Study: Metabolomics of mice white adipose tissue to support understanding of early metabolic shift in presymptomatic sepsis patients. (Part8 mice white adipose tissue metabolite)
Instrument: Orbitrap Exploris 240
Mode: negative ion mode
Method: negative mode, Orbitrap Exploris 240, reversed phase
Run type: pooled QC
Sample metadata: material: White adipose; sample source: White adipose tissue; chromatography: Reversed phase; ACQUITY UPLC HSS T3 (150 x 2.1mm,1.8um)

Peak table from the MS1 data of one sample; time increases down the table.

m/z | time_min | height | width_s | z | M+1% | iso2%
561.865 | 11.76 | 3.8e4 | 6 | - | - | -
259.872 | 11.77 | 4.3e4 | 5 | - | - | -
165.894 | 11.77 | 4.3e4 | 13 | - | - | -
398.887 | 11.77 | 3.8e4 | 26 | - | - | -
248.922 | 11.77 | 3.7e4 | 23 | - | - | -
464.164 | 11.77 | 3.4e4 | 5 | - | - | -
355.849 | 11.77 | 3.4e4 | 5 | - | - | -
181.907 | 11.77 | 3.2e4 | 11 | - | - | -
673.742 | 11.78 | 5.1e4 | 125 | - | - | -
308.864 | 11.78 | 3.7e4 | 13 | - | - | -
594.838 | 11.78 | 3.5e4 | 23 | - | - | -
306.924 | 11.78 | 3.3e4 | 12 | - | - | -
244.884 | 11.78 | 3.2e4 | 14 | - | - | -
162.934 | 11.78 | 3.1e4 | 10 | - | - | -
305.870 | 11.79 | 4.7e4 | 62 | - | - | -
146.884 | 11.81 | 4.4e4 | 21 | - | - | -
384.874 | 11.81 | 4.3e4 | 7 | - | - | -
203.074 | 11.81 | 3.3e4 | 7 | - | - | -
437.814 | 11.81 | 3.3e4 | 15 | - | - | -
314.848 | 11.81 | 3.1e4 | 26 | - | - | -
553.876 | 11.82 | 3.1e4 | 7 | - | - | -
219.951 | 11.83 | 1.1e5 | 13 | - | - | -
102.934 | 11.83 | 7.1e4 | 10 | - | - | -
748.724 | 11.83 | 4.2e4 | 10 | - | - | -
860.677 | 11.83 | 3.6e4 | 18 | - | - | -
141.936 | 11.84 | 4.1e4 | 37 | - | - | -
541.824 | 11.85 | 3.6e4 | 28 | - | - | -
147.942 | 11.86 | 4.0e4 | 8 | - | - | -
598.779 | 11.86 | 3.4e4 | 6 | - | - | -
187.097 | 11.86 | 3.3e4 | 20 | - | - | -
186.888 | 11.86 | 3.2e4 | 11 | - | - | -
176.949 | 11.87 | 5.6e4 | 33 | - | - | -
263.866 | 11.87 | 3.8e4 | 37 | - | - | -
616.767 | 11.87 | 3.5e4 | 5 | - | - | -
790.696 | 11.88 | 4.0e4 | 5 | - | - | -
606.788 | 11.88 | 3.9e4 | 14 | - | - | -
340.203 | 11.88 | 3.9e4 | 18 | - | - | -
550.799 | 11.88 | 3.3e4 | 12 | - | - | -
404.955 | 11.88 | 3.3e4 | 11 | - | - | -
342.825 | 11.89 | 4.4e4 | 13 | - | - | -
216.870 | 11.89 | 3.8e4 | 78 | - | - | -
417.849 | 11.89 | 3.4e4 | 9 | - | - | -
114.949 | 11.89 | 3.1e4 | 11 | - | - | -
212.921 | 11.90 | 5.1e4 | 54 | - | - | -
166.994 | 11.90 | 3.7e4 | 41 | - | - | -
159.008 | 11.90 | 3.2e4 | 10 | - | - | -
251.914 | 11.91 | 3.4e4 | 12 | - | - | -
200.859 | 11.93 | 1.1e5 | 3 | - | - | -
304.915 | 11.93 | 4.5e4 | 5 | - | - | -
235.827 | 11.93 | 3.5e4 | 11 | - | - | -
147.947 | 11.94 | 4.9e4 | 49 | - | - | -
228.897 | 11.94 | 3.2e4 | 13 | - | - | -
294.880 | 11.95 | 4.2e4 | 73 | - | - | -
173.876 | 11.95 | 3.5e4 | 39 | - | - | -
202.929 | 11.96 | 3.3e4 | 14 | - | - | -
539.826 | 11.96 | 3.2e4 | 9 | - | - | -
223.901 | 11.97 | 1.3e5 | 16 | - | - | -
598.854 | 11.97 | 4.5e4 | 24 | - | - | -
270.971 | 11.97 | 3.6e4 | 5 | - | - | -
690.749 | 11.97 | 3.5e4 | 9 | - | - | -
219.950 | 11.98 | 1.2e5 | 18 | - | - | -
511.829 | 11.98 | 6.6e4 | 41 | - | - | -
576.863 | 11.98 | 5.3e4 | 103 | - | - | -
748.724 | 11.98 | 3.9e4 | 5 | - | - | -
451.808 | 11.98 | 3.7e4 | 37 | - | - | -
102.934 | 11.99 | 8.1e4 | 8 | - | - | -
271.874 | 11.99 | 5.1e4 | 45 | - | - | -
463.890 | 11.99 | 4.5e4 | 23 | - | - | -
402.867 | 11.99 | 4.4e4 | 156 | - | - | -
117.000 | 11.99 | 3.7e4 | 18 | - | - | -
452.923 | 12.00 | 4.0e4 | 27 | - | - | -
494.815 | 12.00 | 3.8e4 | 7 | - | - | -
308.864 | 12.01 | 5.6e4 | 19 | - | - | -
237.959 | 12.01 | 3.8e4 | 3 | - | - | -
171.947 | 12.01 | 3.6e4 | 16 | - | - | -
468.816 | 12.02 | 3.9e4 | 12 | - | - | -
522.777 | 12.02 | 3.5e4 | 13 | - | - | -
343.893 | 12.02 | 3.2e4 | 5 | - | - | -
356.129 | 12.04 | 5.1e4 | 3 | - | - | -
557.871 | 12.04 | 4.3e4 | 27 | - | - | -
178.904 | 12.04 | 3.9e4 | 36 | - | - | -
679.705 | 12.04 | 3.3e4 | 5 | - | - | -
462.878 | 12.05 | 6.5e4 | 3 | - | - | -
147.939 | 12.05 | 4.8e4 | 71 | - | - | -
102.934 | 12.06 | 8.1e4 | 4 | - | - | -
104.929 | 12.06 | 4.8e4 | 145 | - | - | -
517.779 | 12.06 | 3.7e4 | 30 | - | - | -
156.895 | 12.07 | 4.1e4 | 75 | - | - | -
89.941 | 12.08 | 4.5e4 | 168 | - | - | -
403.850 | 12.08 | 3.7e4 | 4 | - | - | -
119.033 | 12.08 | 3.2e4 | 17 | - | - | -
324.908 | 12.08 | 3.1e4 | 24 | - | - | -
860.678 | 12.09 | 3.7e4 | 6 | - | - | -
284.878 | 12.10 | 4.2e4 | 11 | - | - | -
141.936 | 12.10 | 3.4e4 | 4 | - | - | -
241.914 | 12.11 | 7.7e4 | 10 | - | - | -
174.926 | 12.11 | 4.8e4 | 61 | - | - | -
312.837 | 12.11 | 4.5e4 | 10 | - | - | -
259.872 | 12.11 | 4.0e4 | 5 | - | - | -
131.944 | 12.11 | 4.0e4 | 8 | - | - | -
251.915 | 12.11 | 3.7e4 | 10 | - | - | -
306.924 | 12.11 | 3.4e4 | 9 | - | - | -
582.881 | 12.11 | 3.1e4 | 10 | - | - | -
778.711 | 12.12 | 3.8e4 | 57 | - | - | -
147.935 | 12.12 | 3.6e4 | 25 | - | - | -
114.949 | 12.12 | 3.2e4 | 7 | - | - | -
556.720 | 12.13 | 4.2e4 | 12 | - | - | -
591.762 | 12.13 | 3.4e4 | 5 | - | - | -
101.981 | 12.16 | 3.8e4 | 39 | - | - | -
237.959 | 12.16 | 3.7e4 | 12 | - | - | -
203.074 | 12.16 | 3.4e4 | 15 | - | - | -
223.901 | 12.17 | 1.3e5 | 17 | - | - | -
579.813 | 12.17 | 4.0e4 | 18 | - | - | -
437.814 | 12.17 | 3.9e4 | 29 | - | - | -
355.849 | 12.17 | 3.7e4 | 24 | - | - | -
181.907 | 12.17 | 3.6e4 | 13 | - | - | -
394.817 | 12.17 | 3.5e4 | 7 | - | - | -
102.934 | 12.18 | 8.8e4 | 6 | - | - | -
221.842 | 12.18 | 3.5e4 | 10 | - | - | -
426.103 | 12.18 | 3.3e4 | 5 | - | - | -
606.038 | 12.19 | 3.3e4 | 3 | - | - | -
417.849 | 12.20 | 4.1e4 | 10 | - | - | -
256.868 | 12.20 | 3.7e4 | 13 | - | - | -
165.894 | 12.20 | 3.3e4 | 10 | - | - | -
244.884 | 12.20 | 3.3e4 | 8 | - | - | -
617.768 | 12.21 | 3.7e4 | 12 | - | - | -
538.827 | 12.22 | 3.6e4 | 6 | - | - | -
343.893 | 12.22 | 3.4e4 | 7 | - | - | -
100.953 | 12.22 | 3.3e4 | 25 | - | - | -
446.832 | 12.22 | 3.1e4 | 6 | - | - | -
349.867 | 12.23 | 5.1e4 | 52 | - | - | -
463.890 | 12.23 | 3.6e4 | 5 | - | - | -
189.940 | 12.23 | 3.2e4 | 11 | - | - | -
450.842 | 12.27 | 4.4e4 | 10 | - | - | -
174.951 | 12.27 | 3.2e4 | 16 | - | - | -
321.872 | 12.27 | 3.2e4 | 33 | - | - | -
155.897 | 12.28 | 3.8e4 | 86 | - | - | -
182.902 | 12.29 | 3.9e4 | 29 | - | - | -
218.952 | 12.29 | 3.6e4 | 12 | - | - | -
403.850 | 12.29 | 3.5e4 | 26 | - | - | -
246.908 | 12.29 | 3.4e4 | 12 | - | - | -
219.951 | 12.30 | 1.1e5 | 27 | - | - | -
102.934 | 12.30 | 8.1e4 | 7 | - | - | -
212.921 | 12.30 | 5.0e4 | 14 | - | - | -
612.749 | 12.30 | 3.7e4 | 3 | - | - | -
477.779 | 12.30 | 3.2e4 | 12 | - | - | -
756.741 | 12.31 | 4.9e4 | 12 | - | - | -
262.858 | 12.31 | 3.2e4 | 15 | - | - | -
507.876 | 12.31 | 3.1e4 | 7 | - | - | -
535.807 | 12.32 | 4.4e4 | 28 | - | - | -
208.977 | 12.32 | 3.5e4 | 14 | - | - | -
264.889 | 12.32 | 3.3e4 | 9 | - | - | -
318.798 | 12.33 | 3.6e4 | 25 | - | - | -
556.720 | 12.33 | 3.4e4 | 15 | - | - | -
474.781 | 12.34 | 4.3e4 | 57 | - | - | -
256.921 | 12.34 | 3.5e4 | 12 | - | - | -
348.839 | 12.34 | 3.4e4 | 14 | - | - | -
206.855 | 12.35 | 4.9e4 | 50 | - | - | -
214.880 | 12.35 | 4.3e4 | 56 | - | - | -
678.796 | 12.35 | 3.4e4 | 5 | - | - | -
679.705 | 12.35 | 3.3e4 | 9 | - | - | -
102.934 | 12.37 | 7.7e4 | 7 | - | - | -
346.864 | 12.37 | 4.5e4 | 95 | - | - | -
172.894 | 12.37 | 4.0e4 | 48 | - | - | -
266.896 | 12.37 | 3.8e4 | 65 | - | - | -
414.851 | 12.39 | 3.9e4 | 74 | - | - | -
394.817 | 12.39 | 3.6e4 | 18 | - | - | -
193.997 | 12.39 | 3.4e4 | 9 | - | - | -
276.896 | 12.41 | 3.5e4 | 46 | - | - | -
201.867 | 12.41 | 3.1e4 | 9 | - | - | -
464.164 | 12.42 | 4.9e4 | 14 | - | - | -
124.891 | 12.42 | 4.3e4 | 56 | - | - | -
306.908 | 12.42 | 3.3e4 | 11 | - | - | -
355.849 | 12.42 | 3.2e4 | 5 | - | - | -
223.901 | 12.43 | 1.3e5 | 8 | - | - | -
142.929 | 12.43 | 5.1e4 | 7 | - | - | -
127.942 | 12.43 | 4.1e4 | 17 | - | - | -
162.934 | 12.43 | 4.1e4 | 45 | - | - | -
251.915 | 12.43 | 3.3e4 | 11 | - | - | -
398.887 | 12.43 | 3.2e4 | 13 | - | - | -
454.135 | 12.43 | 3.2e4 | 6 | - | - | -
328.891 | 12.43 | 3.1e4 | 30 | - | - | -
539.825 | 12.44 | 3.9e4 | 24 | - | - | -
176.949 | 12.44 | 3.8e4 | 12 | - | - | -
450.842 | 12.44 | 3.4e4 | 15 | - | - | -
102.934 | 12.45 | 8.4e4 | 5 | - | - | -
598.854 | 12.45 | 4.8e4 | 11 | - | - | -
541.824 | 12.45 | 3.9e4 | 26 | - | - | -
154.974 | 12.45 | 3.5e4 | 11 | - | - | -
320.834 | 12.45 | 3.3e4 | 5 | - | - | -
348.839 | 12.45 | 3.2e4 | 19 | - | - | -
308.864 | 12.46 | 4.5e4 | 18 | - | - | -
171.947 | 12.46 | 3.5e4 | 11 | - | - | -
238.858 | 12.46 | 3.4e4 | 26 | - | - | -
327.906 | 12.46 | 3.2e4 | 5 | - | - | -
244.884 | 12.46 | 3.1e4 | 12 | - | - | -
624.708 | 12.47 | 3.4e4 | 9 | - | - | -
214.880 | 12.47 | 3.3e4 | 5 | - | - | -
256.868 | 12.47 | 3.2e4 | 13 | - | - | -
118.993 | 12.48 | 4.8e4 | 130 | - | - | -
130.984 | 12.48 | 3.8e4 | 34 | - | - | -
579.813 | 12.48 | 3.3e4 | 5 | - | - | -
417.849 | 12.48 | 3.3e4 | 21 | - | - | -
669.749 | 12.50 | 4.0e4 | 103 | - | - | -
493.819 | 12.50 | 3.2e4 | 6 | - | - | -
157.863 | 12.50 | 3.2e4 | 12 | - | - | -
228.897 | 12.51 | 3.9e4 | 27 | - | - | -
372.901 | 12.51 | 3.5e4 | 25 | - | - | -
494.817 | 12.51 | 3.1e4 | 5 | - | - | -
305.871 | 12.52 | 4.0e4 | 14 | - | - | -
187.097 | 12.52 | 3.8e4 | 19 | - | - | -
114.949 | 12.52 | 3.2e4 | 5 | - | - | -
102.933 | 12.53 | 7.7e4 | 3 | - | - | -
223.901 | 12.54 | 1.4e5 | 16 | - | - | -
426.103 | 12.54 | 4.1e4 | 9 | - | - | -
355.849 | 12.54 | 3.5e4 | 6 | - | - | -
452.923 | 12.55 | 3.4e4 | 22 | - | - | -
616.767 | 12.55 | 3.4e4 | 18 | - | - | -
284.878 | 12.56 | 3.5e4 | 7 | - | - | -
186.114 | 12.56 | 3.3e4 | 5 | - | - | -
101.981 | 12.56 | 3.2e4 | 17 | - | - | -
102.934 | 12.57 | 7.3e4 | 3 | - | - | -
257.920 | 12.58 | 4.7e4 | 124 | - | - | -
219.951 | 12.59 | 1.1e5 | 12 | - | - | -
266.896 | 12.59 | 4.0e4 | 59 | - | - | -
538.801 | 12.59 | 3.1e4 | 15 | - | - | -
83.931 | 12.60 | 3.9e4 | 9 | - | - | -
367.877 | 12.60 | 3.6e4 | 16 | - | - | -
285.853 | 12.60 | 3.4e4 | 10 | - | - | -
147.935 | 12.60 | 3.4e4 | 19 | - | - | -
235.827 | 12.60 | 3.2e4 | 13 | - | - | -
181.907 | 12.60 | 3.1e4 | 7 | - | - | -
511.828 | 12.62 | 7.2e4 | 39 | - | - | -
312.837 | 12.62 | 4.7e4 | 8 | - | - | -
679.706 | 12.62 | 3.5e4 | 6 | - | - | -
553.875 | 12.62 | 3.5e4 | 7 | - | - | -
790.696 | 12.63 | 4.5e4 | 5 | - | - | -
673.743 | 12.63 | 4.5e4 | 25 | - | - | -
517.779 | 12.63 | 4.0e4 | 18 | - | - | -
176.949 | 12.63 | 3.9e4 | 13 | - | - | -
611.717 | 12.63 | 3.4e4 | 13 | - | - | -
236.920 | 12.63 | 3.1e4 | 51 | - | - | -
556.720 | 12.64 | 3.7e4 | 6 | - | - | -
343.893 | 12.64 | 3.6e4 | 22 | - | - | -
588.820 | 12.64 | 3.5e4 | 4 | - | - | -
260.902 | 12.64 | 3.3e4 | 16 | - | - | -
486.787 | 12.65 | 4.4e4 | 9 | - | - | -
102.934 | 12.66 | 8.2e4 | 5 | - | - | -
384.874 | 12.67 | 4.6e4 | 23 | - | - | -
141.868 | 12.67 | 3.2e4 | 3 | - | - | -
178.904 | 12.67 | 3.2e4 | 16 | - | - | -
202.929 | 12.68 | 4.0e4 | 13 | - | - | -
141.936 | 12.68 | 3.4e4 | 26 | - | - | -
598.854 | 12.68 | 3.4e4 | 20 | - | - | -
102.934 | 12.69 | 8.3e4 | 11 | - | - | -
468.816 | 12.69 | 3.9e4 | 46 | - | - | -
398.887 | 12.71 | 3.6e4 | 12 | - | - | -
318.798 | 12.74 | 4.0e4 | 31 | - | - | -
200.859 | 12.76 | 1.1e5 | 5 | - | - | -
212.911 | 12.76 | 1.1e5 | 3 | - | - | -
412.192 | 12.76 | 9.0e4 | 5 | - | - | -
201.867 | 12.76 | 4.5e4 | 4 | - | - | -
146.884 | 12.76 | 4.5e4 | 26 | - | - | -
171.947 | 12.76 | 3.7e4 | 4 | - | - | -
165.894 | 12.76 | 3.5e4 | 5 | - | - | -
142.929 | 12.76 | 3.5e4 | 8 | - | - | -
230.905 | 12.76 | 3.2e4 | 11 | - | - | -
83.931 | 12.77 | 4.8e4 | 9 | - | - | -
464.164 | 12.77 | 3.3e4 | 6 | - | - | -
134.988 | 12.78 | 4.2e4 | 22 | - | - | -
541.824 | 12.78 | 3.2e4 | 7 | - | - | -
463.890 | 12.79 | 4.7e4 | 30 | - | - | -
285.853 | 12.79 | 3.4e4 | 9 | - | - | -
223.901 | 12.80 | 1.2e5 | 24 | - | - | -
860.678 | 12.80 | 3.5e4 | 13 | - | - | -
462.877 | 12.81 | 6.9e4 | 16 | - | - | -
557.814 | 12.81 | 3.5e4 | 7 | - | - | -
193.997 | 12.82 | 3.5e4 | 5 | - | - | -
164.895 | 12.84 | 3.3e4 | 7 | - | - | -
324.908 | 12.85 | 3.2e4 | 23 | - | - | -
367.877 | 12.85 | 3.1e4 | 5 | - | - | -
270.971 | 12.86 | 4.8e4 | 140 | - | - | -
544.819 | 12.86 | 4.1e4 | 36 | - | - | -
678.797 | 12.86 | 4.0e4 | 5 | - | - | -
172.893 | 12.86 | 4.0e4 | 7 | - | - | -
204.974 | 12.86 | 3.3e4 | 42 | - | - | -
333.864 | 12.86 | 3.2e4 | 5 | - | - | -
518.831 | 12.87 | 4.6e4 | 81 | - | - | -
136.906 | 12.87 | 4.0e4 | 49 | - | - | -
224.909 | 12.87 | 4.0e4 | 91 | - | - | -
306.908 | 12.87 | 3.5e4 | 11 | - | - | -
340.203 | 12.87 | 3.3e4 | 27 | - | - | -
403.850 | 12.87 | 3.3e4 | 14 | - | - | -
219.951 | 12.88 | 1.2e5 | 16 | - | - | -
218.952 | 12.89 | 4.4e4 | 64 | - | - | -
203.074 | 12.89 | 4.3e4 | 10 | - | - | -
530.792 | 12.89 | 3.4e4 | 6 | - | - | -
101.981 | 12.89 | 3.2e4 | 22 | - | - | -
319.890 | 12.90 | 3.7e4 | 55 | - | - | -
579.809 | 12.90 | 3.6e4 | 5 | - | - | -
248.922 | 12.90 | 3.5e4 | 37 | - | - | -
588.819 | 12.91 | 3.8e4 | 13 | - | - | -
187.873 | 12.91 | 3.4e4 | 5 | - | - | -
148.939 | 12.91 | 3.2e4 | 5 | - | - | -
284.878 | 12.92 | 3.5e4 | 20 | - | - | -
178.961 | 12.92 | 3.5e4 | 6 | - | - | -
134.895 | 12.93 | 1.2e5 | 3 | - | - | -
127.942 | 12.93 | 6.5e4 | 5 | - | - | -
83.931 | 12.93 | 5.0e4 | 5 | - | - | -
147.947 | 12.93 | 4.6e4 | 25 | - | - | -
308.864 | 12.93 | 4.5e4 | 18 | - | - | -
302.874 | 12.93 | 4.0e4 | 55 | - | - | -
271.874 | 12.93 | 3.7e4 | 41 | - | - | -
171.947 | 12.93 | 3.4e4 | 8 | - | - | -
165.894 | 12.93 | 3.4e4 | 3 | - | - | -
102.934 | 12.96 | 8.0e4 | 9 | - | - | -
87.925 | 12.96 | 5.6e4 | 155 | - | - | -
451.808 | 12.96 | 3.7e4 | 26 | - | - | -
611.717 | 12.96 | 3.7e4 | 6 | - | - | -
261.900 | 12.96 | 3.1e4 | 6 | - | - | -
219.951 | 12.97 | 1.1e5 | 14 | - | - | -
175.962 | 12.98 | 6.6e4 | 19 | - | - | -
594.838 | 12.98 | 3.7e4 | 36 | - | - | -
189.940 | 12.98 | 3.3e4 | 18 | - | - | -
104.929 | 12.99 | 4.2e4 | 69 | - | - | -
290.890 | 13.00 | 3.6e4 | 6 | - | - | -
260.902 | 13.00 | 3.5e4 | 16 | - | - | -
463.890 | 13.00 | 3.5e4 | 9 | - | - | -
437.814 | 13.00 | 3.2e4 | 10 | - | - | -
464.164 | 13.01 | 1.6e5 | 6 | 1 | 26 | 35
462.878 | 13.01 | 5.7e4 | 6 | - | - | -
489.826 | 13.01 | 4.8e4 | 32 | - | - | -
550.799 | 13.01 | 4.7e4 | 80 | - | - | -
288.936 | 13.01 | 4.4e4 | 111 | - | - | -
602.765 | 13.01 | 4.2e4 | 24 | - | - | -
536.166 | 13.01 | 3.3e4 | 6 | - | - | -
454.135 | 13.02 | 1.5e5 | 7 | 1 | 25 | 68
477.141 | 13.02 | 4.8e4 | 6 | - | - | -
474.193 | 13.03 | 7.7e4 | 9 | - | - | -
766.054 | 13.03 | 5.1e4 | 5 | - | - | -
624.708 | 13.03 | 3.3e4 | 9 | - | - | -
102.934 | 13.04 | 7.6e4 | 7 | - | - | -
561.865 | 13.04 | 4.7e4 | 40 | - | - | -
487.170 | 13.04 | 3.8e4 | 3 | - | - | -
147.942 | 13.04 | 3.2e4 | 8 | - | - | -
667.704 | 13.06 | 3.4e4 | 11 | - | - | -
209.928 | 13.06 | 3.2e4 | 9 | - | - | -
182.902 | 13.07 | 4.3e4 | 5 | - | - | -
206.855 | 13.08 | 3.9e4 | 57 | - | - | -
522.776 | 13.08 | 3.6e4 | 21 | - | - | -
173.876 | 13.08 | 3.1e4 | 11 | - | - | -
344.864 | 13.09 | 3.6e4 | 9 | - | - | -
507.876 | 13.09 | 3.5e4 | 45 | - | - | -
330.899 | 13.10 | 4.4e4 | 13 | - | - | -
244.884 | 13.10 | 4.2e4 | 5 | - | - | -
146.884 | 13.10 | 3.4e4 | 5 | - | - | -
162.933 | 13.10 | 3.2e4 | 8 | - | - | -
86.947 | 13.11 | 4.0e4 | 7 | - | - | -
143.914 | 13.11 | 4.0e4 | 5 | - | - | -
142.929 | 13.11 | 3.3e4 | 9 | - | - | -
209.919 | 13.11 | 3.3e4 | 5 | - | - | -
299.825 | 13.12 | 3.5e4 | 6 | - | - | -
756.741 | 13.12 | 3.3e4 | 7 | - | - | -
102.934 | 13.13 | 7.5e4 | 7 | - | - | -
176.949 | 13.13 | 3.5e4 | 14 | - | - | -
318.798 | 13.14 | 3.5e4 | 34 | - | - | -
553.876 | 13.14 | 3.3e4 | 10 | - | - | -
223.901 | 13.15 | 1.3e5 | 13 | - | - | -
305.870 | 13.15 | 3.9e4 | 27 | - | - | -
450.843 | 13.15 | 3.4e4 | 3 | - | - | -
204.897 | 13.15 | 3.1e4 | 3 | - | - | -
159.887 | 13.17 | 4.2e4 | 185 | - | - | -
557.871 | 13.17 | 3.9e4 | 38 | - | - | -
541.824 | 13.17 | 3.3e4 | 17 | - | - | -
285.853 | 13.19 | 3.5e4 | 3 | - | - | -
124.891 | 13.19 | 3.3e4 | 7 | - | - | -
333.864 | 13.19 | 3.2e4 | 4 | - | - | -
147.935 | 13.20 | 4.0e4 | 18 | - | - | -
172.894 | 13.20 | 3.9e4 | 28 | - | - | -
202.929 | 13.20 | 3.4e4 | 13 | - | - | -
154.974 | 13.20 | 3.2e4 | 11 | - | - | -
156.895 | 13.21 | 4.1e4 | 30 | - | - | -
216.871 | 13.21 | 3.3e4 | 5 | - | - | -
355.849 | 13.21 | 3.2e4 | 5 | - | - | -
186.934 | 13.22 | 3.9e4 | 34 | - | - | -
250.884 | 13.23 | 3.9e4 | 35 | - | - | -
340.203 | 13.23 | 3.1e4 | 3 | - | - | -
468.816 | 13.24 | 4.1e4 | 61 | - | - | -
174.952 | 13.24 | 3.8e4 | 56 | - | - | -
212.921 | 13.25 | 5.9e4 | 32 | - | - | -
263.866 | 13.25 | 4.6e4 | 41 | - | - | -
790.696 | 13.25 | 3.4e4 | 11 | - | - | -
305.910 | 13.25 | 3.3e4 | 7 | - | - | -
494.816 | 13.25 | 3.3e4 | 6 | - | - | -
130.984 | 13.25 | 3.1e4 | 19 | - | - | -
201.867 | 13.26 | 6.3e4 | 5 | - | - | -
83.931 | 13.26 | 5.9e4 | 27 | - | - | -
174.926 | 13.26 | 5.5e4 | 48 | - | - | -
199.851 | 13.26 | 4.2e4 | 8 | - | - | -
142.929 | 13.26 | 3.6e4 | 5 | - | - | -
